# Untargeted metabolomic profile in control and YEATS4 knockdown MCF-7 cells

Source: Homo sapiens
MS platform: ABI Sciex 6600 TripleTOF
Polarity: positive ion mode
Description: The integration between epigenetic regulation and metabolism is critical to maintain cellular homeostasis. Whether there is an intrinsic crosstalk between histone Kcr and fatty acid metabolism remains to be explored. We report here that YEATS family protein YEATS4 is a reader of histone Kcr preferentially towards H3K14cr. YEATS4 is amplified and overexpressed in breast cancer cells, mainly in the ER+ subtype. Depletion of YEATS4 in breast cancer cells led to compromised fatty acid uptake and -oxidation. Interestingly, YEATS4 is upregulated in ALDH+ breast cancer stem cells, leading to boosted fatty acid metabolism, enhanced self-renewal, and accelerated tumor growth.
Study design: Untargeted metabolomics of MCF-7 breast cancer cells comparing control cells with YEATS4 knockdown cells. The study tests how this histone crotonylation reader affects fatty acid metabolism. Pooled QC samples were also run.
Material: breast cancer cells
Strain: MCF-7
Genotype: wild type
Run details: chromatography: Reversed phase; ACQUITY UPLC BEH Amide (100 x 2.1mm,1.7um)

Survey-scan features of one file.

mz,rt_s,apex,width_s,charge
990.557,432,1.7e3,5,-
305.012,432,1.6e3,9,-
1152.099,432,1.6e3,3,-
882.052,432,1.5e3,7,-
261.047,432,1.3e4,6,-
283.030,432,1.0e4,7,-
1131.206,432,7.4e3,6,1
72.083,432,7.3e3,20,-
248.044,432,7.1e3,20,1
1133.782,432,6.8e3,6,1
1131.492,432,6.7e3,6,-
1134.208,432,6.2e3,5,1
1133.641,432,5.9e3,7,1
1131.060,432,5.6e3,6,1
1133.927,432,5.6e3,6,1
1131.637,432,5.0e3,7,-
992.183,432,4.4e3,5,2
990.054,432,4.2e3,6,-
517.143,432,3.9e3,9,-
992.059,432,3.8e3,5,2
992.306,432,3.4e3,6,2
989.930,432,3.3e3,5,2
225.024,432,3.1e3,3,-
1137.485,432,3.0e3,5,-
989.805,432,2.9e3,6,2
991.933,432,2.8e3,4,2
1137.774,432,2.8e3,6,-
331.179,432,2.7e3,4,2
920.843,432,2.1e3,7,-
180.092,432,2.1e3,7,-
920.951,432,2.0e3,9,-
994.929,432,1.8e3,4,2
1137.058,432,1.8e3,4,1
185.049,432,1.6e3,3,-
298.996,432,1.6e3,7,-
921.064,432,1.6e3,7,-
880.270,432,1.5e3,5,-
991.809,432,1.5e3,3,-
881.943,432,1.5e3,5,-
1036.071,432,1.4e3,3,-
995.174,432,1.4e3,5,2
145.054,432,1.4e3,7,-
994.801,432,1.3e3,4,2
954.838,432,1.3e3,3,-
543.072,432,1.3e3,3,-
1134.062,433,4.9e3,7,1
360.154,433,3.4e3,4,-
595.990,433,2.2e3,3,3
584.112,433,1.9e3,5,-
465.249,433,1.8e3,5,-
339.120,433,1.8e3,12,-
417.180,433,1.5e3,5,-
1035.826,433,1.3e3,7,-
1035.951,433,1.3e3,7,-
407.245,433,1.3e3,8,-
328.087,434,9.0e3,3,-
263.097,434,8.6e3,3,-
148.065,434,7.1e3,4,-
374.171,434,6.8e3,3,-
567.338,434,4.0e3,4,1
679.155,434,2.9e3,4,1
344.062,434,2.2e3,2,-
1007.502,434,2.0e3,3,-
493.129,434,1.9e3,7,-
384.041,434,1.6e3,9,-
1014.824,434,1.5e3,3,3
920.733,434,1.5e3,8,3
112.054,435,1.2e4,8,1
276.166,435,1.1e4,4,-
346.057,435,6.9e3,8,-
669.828,435,4.8e3,3,2
904.391,435,2.8e3,4,1
504.201,435,1.8e3,6,-
847.464,436,4.2e3,5,1
249.080,436,3.5e3,4,-
424.234,436,2.8e3,4,2
451.258,436,1.8e3,3,-
362.076,436,3.0e3,4,-
526.149,436,1.6e3,6,-
404.230,436,1.6e3,8,-
725.164,436,1.5e3,3,-
677.917,437,9.1e3,5,2
948.515,437,3.0e3,5,1
594.297,437,2.3e3,3,-
318.189,437,1.7e3,9,-
211.046,437,1.6e3,4,-
1057.917,438,8.7e3,3,3
1065.248,438,5.9e3,4,3
474.760,438,4.8e3,5,2
360.154,438,4.1e3,3,-
1063.594,438,3.7e3,3,3
737.425,438,3.1e3,4,2
1072.573,438,1.7e3,4,3
442.061,438,1.5e3,12,1
386.063,439,5.4e3,7,1
98.978,439,5.3e3,15,-
605.154,439,2.5e3,4,-
553.160,439,2.1e3,4,-
583.173,440,9.0e3,5,1
547.270,440,5.4e3,4,1
390.213,440,1.8e3,5,-
261.166,440,1.3e3,8,-
692.401,440,1.2e3,7,-
418.223,441,2.2e3,4,-
576.323,441,2.0e3,7,1
686.381,441,1.6e3,4,2
273.047,441,1.6e3,8,-
735.938,441,2.2e3,10,2
653.182,441,2.0e3,6,1
120.068,442,1.4e3,8,-
484.270,443,1.9e3,5,-
419.205,443,1.8e3,3,-
1043.624,443,1.3e3,10,2
250.103,444,3.7e3,9,-
298.108,444,2.3e3,13,-
747.282,444,1.7e3,4,-
294.171,444,1.7e3,8,2
525.203,444,1.5e3,3,-
246.118,444,1.3e3,5,-
236.159,445,9.7e3,9,2
250.997,445,5.0e3,34,-
619.330,445,4.7e3,3,1
471.311,445,3.5e3,8,1
372.239,445,2.5e3,11,1
756.106,445,2.5e3,3,-
497.135,445,2.1e3,4,-
1133.163,445,1.9e3,3,2
259.124,445,1.8e3,24,-
116.073,445,1.4e3,16,-
756.441,445,1.4e3,3,-
433.222,446,2.7e3,3,-
771.297,446,2.7e3,3,-
749.314,446,2.7e3,4,-
362.100,446,1.9e3,9,1
718.082,446,1.5e3,3,3
335.077,446,1.2e4,8,1
762.310,446,6.0e3,3,1
606.109,446,5.7e3,4,-
444.050,446,5.3e3,4,-
389.120,446,2.7e3,10,-
857.212,446,2.4e3,5,2
857.460,446,2.2e3,5,-
784.294,446,2.1e3,4,-
571.212,446,1.8e3,3,-
516.263,446,1.4e3,6,-
856.959,446,1.3e3,5,-
854.920,447,2.8e3,4,2
470.162,447,2.7e3,9,-
307.094,447,1.6e3,28,-
306.087,448,3.3e3,15,-
733.877,448,3.3e3,3,2
634.134,449,8.5e3,4,1
235.643,449,5.8e3,8,-
920.386,449,1.6e3,3,1
572.130,449,1.4e3,3,-
650.108,449,1.3e3,5,-
1082.396,450,3.0e3,4,-
1082.197,450,2.3e3,4,-
1086.593,450,2.0e3,4,-
470.280,450,2.0e3,7,-
492.261,450,1.8e3,4,-
1081.998,450,1.8e3,4,-
127.042,450,1.8e3,6,-
225.024,450,1.6e3,4,-
1086.798,450,1.4e3,4,-
1082.801,450,1.4e3,4,-
340.041,450,4.3e3,6,1
142.031,450,4.2e3,11,-
243.035,450,3.0e3,4,-
251.133,450,1.8e3,39,-
310.213,450,1.7e3,37,-
773.117,450,1.4e3,4,-
261.046,451,7.7e3,6,-
208.177,451,2.9e3,93,-
795.232,451,2.6e3,3,-
591.125,451,1.5e3,7,-
429.055,452,4.3e3,5,-
120.105,452,2.1e3,39,-
744.072,452,1.5e3,6,-
304.111,452,1.4e3,4,-
286.098,452,4.2e3,5,-
274.982,452,2.5e3,4,-
342.033,452,2.3e3,13,-
237.205,452,1.9e3,90,-
244.049,452,1.7e3,6,-
1090.546,452,1.3e3,2,-
722.091,453,1.2e4,4,-
264.060,453,1.1e4,26,-
619.019,453,1.0e4,4,1
1178.156,453,7.3e3,3,1
826.077,453,5.2e3,2,-
307.044,453,3.4e3,2,-
1008.114,453,3.2e3,4,-
427.006,453,2.3e3,3,-
716.996,453,2.1e3,4,-
1007.070,453,1.9e3,3,-
841.107,453,1.4e3,2,-
714.110,453,1.4e3,3,-
167.072,453,1.4e3,3,-
724.096,453,1.3e3,2,-
